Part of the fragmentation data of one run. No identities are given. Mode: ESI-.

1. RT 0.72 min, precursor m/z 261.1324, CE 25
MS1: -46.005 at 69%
strong (>30%): 125.0952 187.0956 261.1328
medium (5-30%): 90.9320 126.9030 214.9252 232.9346 242.9208
weak (<5%): 97.0636 132.1050 144.8909 146.9212

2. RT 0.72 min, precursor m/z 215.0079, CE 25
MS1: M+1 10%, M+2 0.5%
strong (>30%): 215.0077
weak (<5%): 214.9593 215.0467 215.0571 215.1262

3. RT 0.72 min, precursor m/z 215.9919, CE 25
strong (>30%): 215.9914
weak (<5%): 144.0072

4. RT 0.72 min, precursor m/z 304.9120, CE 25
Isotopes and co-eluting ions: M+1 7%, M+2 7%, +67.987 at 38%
strong (>30%): 174.9541
medium (5-30%): 146.9592
weak (<5%): 158.9763 304.9128

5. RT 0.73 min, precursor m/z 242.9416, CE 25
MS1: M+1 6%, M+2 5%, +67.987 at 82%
strong (>30%): 174.9541
medium (5-30%): 146.9593

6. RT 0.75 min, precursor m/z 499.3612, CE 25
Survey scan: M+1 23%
strong (>30%): 125.0951 187.0959 243.1225 255.2309 261.1327 294.8851 499.3620
medium (5-30%): 97.0637 164.9256 174.9546 226.9645 229.7603 250.8939 278.9122 304.9119 362.8775 487.8911

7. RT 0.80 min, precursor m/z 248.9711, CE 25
strong (>30%): 112.9838 180.9104 248.9711
medium (5-30%): 198.9212
weak (<5%): 136.9076 152.9155 180.9709 220.9044

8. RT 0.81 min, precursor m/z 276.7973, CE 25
strong (>30%): 126.9032 276.7970
medium (5-30%): 146.9587 174.9541
weak (<5%): 145.9897

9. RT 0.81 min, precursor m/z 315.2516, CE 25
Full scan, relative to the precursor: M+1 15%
strong (>30%): 315.2516
weak (<5%): 112.9838 114.9242 178.9482 231.0925 246.8830 246.9431 287.2202

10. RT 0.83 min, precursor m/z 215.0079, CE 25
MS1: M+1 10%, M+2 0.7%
strong (>30%): 215.0078
weak (<5%): 214.9589 214.9685 215.0464 215.0570 215.1263

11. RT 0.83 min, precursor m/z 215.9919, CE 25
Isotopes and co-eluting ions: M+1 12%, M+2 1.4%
strong (>30%): 215.9915
weak (<5%): 144.0072

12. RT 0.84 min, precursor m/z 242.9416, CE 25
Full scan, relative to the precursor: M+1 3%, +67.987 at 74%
strong (>30%): 174.9541
medium (5-30%): 146.9592

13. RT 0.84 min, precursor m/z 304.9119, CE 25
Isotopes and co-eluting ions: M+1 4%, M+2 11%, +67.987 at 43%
strong (>30%): 174.9541
medium (5-30%): 146.9592
weak (<5%): 158.9768 304.9105

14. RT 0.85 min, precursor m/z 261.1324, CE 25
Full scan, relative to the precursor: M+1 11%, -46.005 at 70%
strong (>30%): 125.0953 126.9032 187.0956 261.1325
medium (5-30%): 214.9239
weak (<5%): 90.9317

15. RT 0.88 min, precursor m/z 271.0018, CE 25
strong (>30%): 124.0055
medium (5-30%): 271.0021

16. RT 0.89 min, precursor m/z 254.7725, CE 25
strong (>30%): 175.0228 254.7726
medium (5-30%): 96.9582 126.9030
weak (<5%): 111.0070 115.0020 173.0071

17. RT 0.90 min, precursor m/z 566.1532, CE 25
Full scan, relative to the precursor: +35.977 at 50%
strong (>30%): 86.0297 101.9179 124.0056 530.7668 537.0490

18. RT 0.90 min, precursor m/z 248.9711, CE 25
strong (>30%): 124.0055 248.9711
medium (5-30%): 142.9910 169.0485 203.0121 211.0805
weak (<5%): 79.9557 135.0291 151.0382 173.0022 228.9836

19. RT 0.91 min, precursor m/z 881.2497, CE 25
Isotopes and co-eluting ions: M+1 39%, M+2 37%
strong (>30%): 161.0436 383.1165 539.1342
medium (5-30%): 101.0225 124.0057 179.0547 221.0646 263.0744 281.0856 341.1071 425.1284
weak (<5%): 83.0121 97.0276 143.0331 144.8949 168.0492 170.9417 177.1789 377.0795 443.1357

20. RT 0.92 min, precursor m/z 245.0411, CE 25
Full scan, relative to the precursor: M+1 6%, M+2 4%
strong (>30%): 152.9939 245.0412
medium (5-30%): 119.0331 171.0045
weak (<5%): 78.9573 89.0226 101.0226 209.0642

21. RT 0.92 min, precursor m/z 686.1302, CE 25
strong (>30%): 124.0055 181.9640

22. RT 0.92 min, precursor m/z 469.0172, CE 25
strong (>30%): 124.0055 126.0012 126.9031
medium (5-30%): 124.9897 126.9852 127.0049
weak (<5%): 81.9515 125.0085 430.9992

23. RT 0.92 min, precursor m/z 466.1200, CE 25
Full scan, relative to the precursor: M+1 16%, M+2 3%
strong (>30%): 124.0055
weak (<5%): 79.9555

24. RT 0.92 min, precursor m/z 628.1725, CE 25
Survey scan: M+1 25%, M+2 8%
strong (>30%): 124.0055
weak (<5%): 79.9555

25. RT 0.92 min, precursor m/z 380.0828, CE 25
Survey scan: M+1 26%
strong (>30%): 101.0226 161.0436 162.0472 179.0545 180.0575 222.0685 380.0835
medium (5-30%): 89.0226 90.0260 97.0276 98.0312 102.0258 113.0229 114.0260 119.0330 120.0365 143.0336 144.0368 221.0646 264.0781 282.0885
weak (<5%): 83.0117 131.0321 257.2998 331.2854 342.1089

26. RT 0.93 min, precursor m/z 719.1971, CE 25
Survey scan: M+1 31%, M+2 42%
strong (>30%): 377.0831
medium (5-30%): 161.0434 179.0538 221.0640
weak (<5%): 89.0222 101.0225 113.0228 143.0322 214.0463 228.9683 263.0744 281.0869 317.9604 341.1069

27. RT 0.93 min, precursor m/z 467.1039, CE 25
strong (>30%): 124.0055
medium (5-30%): 124.9897 125.0097
weak (<5%): 79.9556

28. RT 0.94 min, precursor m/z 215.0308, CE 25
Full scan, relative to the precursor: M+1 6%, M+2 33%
strong (>30%): 215.0309
medium (5-30%): 89.0228 110.9311 144.8965

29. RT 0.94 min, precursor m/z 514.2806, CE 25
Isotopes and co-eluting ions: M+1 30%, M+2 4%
strong (>30%): 514.2804
weak (<5%): 128.5664

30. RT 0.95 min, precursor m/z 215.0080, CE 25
strong (>30%): 215.0084
weak (<5%): 89.0227 101.0226 113.0230 119.0330 179.0543

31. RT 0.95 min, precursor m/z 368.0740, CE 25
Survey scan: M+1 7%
strong (>30%): 124.0055
weak (<5%): 79.9557 197.8925 255.8988

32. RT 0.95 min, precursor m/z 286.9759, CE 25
strong (>30%): 124.0055
weak (<5%): 79.9556

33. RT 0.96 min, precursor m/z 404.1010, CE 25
strong (>30%): 255.8976 367.9243
medium (5-30%): 124.0055 157.8620 183.8764 197.8927 236.8905
weak (<5%): 92.9260 99.9467 141.8659 142.8745 284.9945

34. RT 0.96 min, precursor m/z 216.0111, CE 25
strong (>30%): 216.0114
medium (5-30%): 173.0914
weak (<5%): 89.0229 90.0263 120.0371 125.8716 127.8688 131.0804 144.0074 159.8584 172.0014 180.0576

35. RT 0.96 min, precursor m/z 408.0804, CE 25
strong (>30%): 124.0055 151.0241 283.0663
medium (5-30%): 245.0410 257.8945 369.9231 371.9174
weak (<5%): 79.9554 184.0415 259.8929 286.8804 296.0872 307.0828

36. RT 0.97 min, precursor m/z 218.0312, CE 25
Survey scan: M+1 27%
strong (>30%): 88.0386 146.0803
medium (5-30%): 218.0341

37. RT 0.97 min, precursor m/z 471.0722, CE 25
strong (>30%): 128.9576 161.0436 221.0647
medium (5-30%): 101.0227 113.0225 128.0337 129.0371 143.0334 179.0539 305.0255
weak (<5%): 78.9750 89.0224 97.0276 97.0639 119.0331 124.0060 126.0013 128.0052 142.9732 181.9633 215.0904 263.0779 266.1082 432.9953

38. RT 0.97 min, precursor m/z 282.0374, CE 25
strong (>30%): 150.0401 244.0636
medium (5-30%): 89.0228 101.0227 111.0182 112.0217 124.0054 201.0576 221.0651 222.0682 282.0379
weak (<5%): 90.0261 102.0261 110.0230 111.0261 113.0226 114.0261 119.0330 135.0297 200.0541 214.0463 244.0932 246.0682

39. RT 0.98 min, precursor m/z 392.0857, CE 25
strong (>30%): 124.0055
weak (<5%): 79.9556 245.0412 260.9016

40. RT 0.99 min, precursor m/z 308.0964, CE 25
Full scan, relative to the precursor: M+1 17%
strong (>30%): 128.0334
medium (5-30%): 124.0056
weak (<5%): 87.0072

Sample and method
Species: Mus musculus
MS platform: Thermo Q Exactive Plus Orbitrap
Treatment: high-fat diet
Material: liver
Time: 16 weeks
Genotype: wild type
Method: negative mode, reversed phase C18
Title: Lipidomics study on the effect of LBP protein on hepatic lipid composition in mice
